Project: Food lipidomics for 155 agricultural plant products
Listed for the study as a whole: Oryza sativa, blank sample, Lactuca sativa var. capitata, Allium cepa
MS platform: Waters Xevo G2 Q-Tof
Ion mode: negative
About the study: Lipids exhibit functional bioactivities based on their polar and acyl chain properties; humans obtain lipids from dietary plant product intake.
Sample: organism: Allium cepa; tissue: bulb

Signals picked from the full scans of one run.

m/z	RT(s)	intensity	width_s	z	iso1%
369.3728	278	2.9e2	2	-	-
820.5606	278	5.3e2	6	-	-
833.5764	278	2.2e2	2	-	-
854.5140	278	3.7e2	4	-	-
182.8358	278	3.1e2	1	-	-
866.5268	278	2.8e2	2	-	-
199.8037	278	2.4e2	4	-	-
320.7150	278	2.1e2	5	-	-
832.5885	278	6.1e2	3	-	-
833.4930	278	2.7e2	1	-	-
843.5868	278	1.8e2	2	-	-
101.9322	279	2.2e2	2	-	-
430.6248	279	2.0e2	2	-	-
767.4233	279	5.2e2	3	-	-
670.4587	279	4.4e2	5	-	-
169.8767	279	3.6e2	1	-	-
822.5585	279	3.9e2	3	-	-
486.2550	279	2.9e2	2	-	-
714.5039	279	4.7e2	4	-	-
496.2885	279	4.2e2	4	-	-
322.7169	279	3.2e2	3	-	-
691.4413	280	4.1e2	2	-	-
671.4652	281	5.4e2	2	-	-
573.4911	281	2.5e2	3	-	-
715.5222	281	2.5e2	5	-	-
799.5936	281	2.2e2	2	-	-
195.8104	281	6.7e2	2	-	-
696.4937	281	5.3e2	3	-	-
792.5269	281	2.8e2	4	-	-
694.4460	281	2.0e2	2	-	-
137.0092	281	3.8e2	3	-	-
144.8775	281	3.2e2	3	-	-
715.5074	281	3.0e2	5	-	-
821.5748	281	2.8e2	4	-	-
599.5207	281	2.6e2	2	-	-
828.5710	282	6.4e2	4	-	-
882.5438	282	3.6e2	2	-	-
829.5623	282	3.1e2	2	-	-
123.0533	282	2.3e2	5	-	-
221.8427	282	5.0e2	2	-	-
806.5876	282	2.3e2	4	-	-
199.8058	282	3.4e2	4	-	-
159.9772	283	3.5e2	2	-	-
134.0338	283	1.8e2	3	-	-
671.4581	283	6.2e2	1	-	-
794.5528	283	3.5e2	3	-	-
106.0384	283	3.0e2	4	-	-
895.5468	283	2.6e2	1	-	-
872.5729	284	6.7e2	5	-	-
856.5956	284	6.3e2	3	-	-
320.7138	284	5.0e2	4	-	-
916.5374	284	2.3e2	2	-	-
744.5975	284	3.1e2	2	-	-
820.5598	284	4.8e2	2	-	-
322.7135	284	2.7e2	3	-	-
829.5769	284	2.6e2	3	-	-
806.5689	284	2.4e2	3	-	-
792.5232	284	3.2e2	4	-	-
197.8052	285	6.5e2	2	-	-
878.5195	285	3.3e2	3	-	-
160.8385	285	1.8e2	4	-	-
820.5433	285	6.2e2	2	-	-
894.5499	285	3.3e2	2	-	-
818.5975	285	1.9e2	3	-	-
828.5796	285	4.7e2	2	-	-
842.5654	285	2.4e2	2	-	-
767.4129	285	2.1e2	1	-	-
840.5772	285	2.0e2	3	-	-
153.8686	285	3.1e2	2	-	-
144.8815	286	5.1e2	2	-	-
697.4815	286	4.4e2	2	-	-
794.5680	286	3.2e2	2	-	-
821.5643	286	2.9e2	3	-	-
805.5933	286	6.5e2	2	-	-
827.5763	286	4.5e2	3	-	-
106.0421	286	2.8e2	2	-	-
856.6061	286	5.9e2	2	1	77
873.5844	286	2.9e2	4	-	-
692.4323	286	2.2e2	3	-	-
795.5725	286	1.9e2	2	-	-
101.9341	287	3.2e2	1	-	-
693.4497	287	6.0e2	10	-	-
828.5682	287	3.9e2	2	-	-
854.5158	287	3.1e2	2	-	-
199.8054	287	6.7e2	4	-	-
182.8360	287	2.5e2	1	-	-
857.6111	287	2.8e2	2	-	-
852.6156	288	4.9e2	2	-	-
651.4688	288	6.3e2	1	-	-
912.6011	288	4.1e2	2	-	-
974.6240	288	2.8e2	2	-	-
861.6532	288	5.7e2	2	-	-
814.6250	288	4.2e2	3	-	-
694.4526	288	3.2e2	2	-	-
877.6456	288	2.1e2	1	-	-
918.6187	288	2.0e2	5	-	-
827.5606	288	4.9e2	3	-	-
695.4585	288	4.0e2	2	-	-
819.5914	288	3.6e2	2	-	-
162.8378	288	2.3e2	3	-	-
878.6249	289	3.4e2	3	-	-
652.4734	289	3.3e2	2	-	-
829.5558	289	2.5e2	2	-	-
257.8163	289	2.0e2	2	-	-
144.8779	289	3.3e2	3	-	-
653.4786	289	3.1e2	2	-	-
820.5655	289	4.2e2	1	-	-
776.3399	289	3.3e2	3	-	-
803.5531	289	6.2e2	3	-	-
661.5035	289	4.9e2	4	-	-
818.6079	289	4.6e2	1	-	-
828.5835	289	4.2e2	1	-	-
756.5395	289	2.3e2	2	-	-
124.0527	289	2.3e2	4	-	-
318.7172	289	1.9e2	2	-	-
195.8095	290	6.5e2	7	-	-
160.8432	290	5.6e2	3	-	-
322.7153	290	4.4e2	2	-	-
805.5893	290	3.2e2	2	-	-
159.9713	290	2.5e2	2	-	-
844.5312	290	2.5e2	2	-	-
142.8822	290	4.0e2	2	-	-
792.5478	290	3.4e2	2	-	-
843.5806	290	2.9e2	3	-	-
844.5956	290	2.6e2	5	-	-
744.5633	290	2.4e2	1	-	-
692.4380	290	4.2e2	2	-	-
694.4651	290	2.7e2	1	-	-
856.5519	290	2.5e2	2	-	-
257.8209	290	2.4e2	3	-	-
672.4713	291	3.0e2	6	1	57
860.6370	291	4.2e2	2	-	-
1175.7711	291	2.0e2	2	-	-
747.6137	291	4.9e2	4	-	-
144.8759	291	3.7e2	2	-	-
878.5466	291	2.4e2	2	-	-
320.7181	291	4.4e2	2	-	-
857.5906	291	3.8e2	5	-	-
124.0526	291	2.9e2	2	-	-
816.5910	291	2.0e2	2	-	-
144.8810	292	3.7e2	5	-	-
136.0495	292	1.8e2	4	-	-
860.5255	292	2.6e2	2	-	-
819.5796	292	2.5e2	2	-	-
896.5776	292	2.0e2	2	-	-
874.5705	293	4.4e2	2	-	-
760.6041	293	5.4e2	3	-	-
697.4746	293	2.7e2	3	-	-
130.0401	293	2.4e2	2	-	-
124.0484	293	2.0e2	2	-	-
876.5349	294	2.8e2	4	-	-
805.5681	294	2.7e2	2	-	-
693.4550	294	5.4e2	1	-	-
219.9473	294	2.1e2	3	-	-
200.8570	294	2.2e2	2	-	-
1204.7404	294	2.1e2	3	-	-
820.5520	294	1.8e2	2	-	-
1212.7704	295	6.1e2	3	-	-
134.8936	295	3.4e2	1	-	-
840.5828	295	2.1e2	3	-	-
826.5608	295	5.8e2	2	-	-
829.5923	295	3.2e2	1	-	-
673.4633	295	2.6e2	2	-	-
691.4344	296	6.3e2	2	-	-
804.5699	296	4.8e2	4	-	-
859.5255	296	4.1e2	3	-	-
801.6212	296	3.6e2	4	-	-
545.4107	296	3.2e2	2	-	-
695.4782	296	3.2e2	4	-	-
829.5786	296	2.7e2	2	-	-
573.4512	296	2.3e2	3	-	-
694.4502	296	2.0e2	3	-	-
195.8078	296	6.4e2	4	-	-
101.9325	296	3.7e2	2	-	-
159.9796	296	2.2e2	4	-	-
322.7160	296	3.7e2	4	-	-
792.5282	296	2.4e2	1	-	-
789.6210	297	6.8e2	5	1	47
827.5717	297	6.7e2	1	-	-
162.8360	297	5.5e2	2	-	-
830.5903	297	5.5e2	4	-	-
886.5632	297	2.3e2	1	-	-
845.5979	297	1.9e2	3	-	-
843.6370	297	4.5e2	3	-	-
159.9723	297	2.4e2	1	-	-
832.5976	297	5.2e2	4	1	58
697.4924	298	2.3e2	2	-	-
148.0482	298	2.1e2	2	-	-
144.8812	298	4.0e2	4	-	-
695.4470	298	3.3e2	3	-	-
840.5677	298	3.0e2	2	-	-
834.6169	298	1.8e2	2	-	-
803.5656	298	3.7e2	2	-	-
123.0538	298	1.9e2	2	-	-
221.8383	299	4.3e2	4	-	-
792.5399	299	1.9e2	2	-	-
832.6157	299	6.7e2	3	-	-
261.8898	299	1.9e2	2	-	-
142.8847	299	2.5e2	2	-	-
931.6236	299	3.1e2	1	-	-
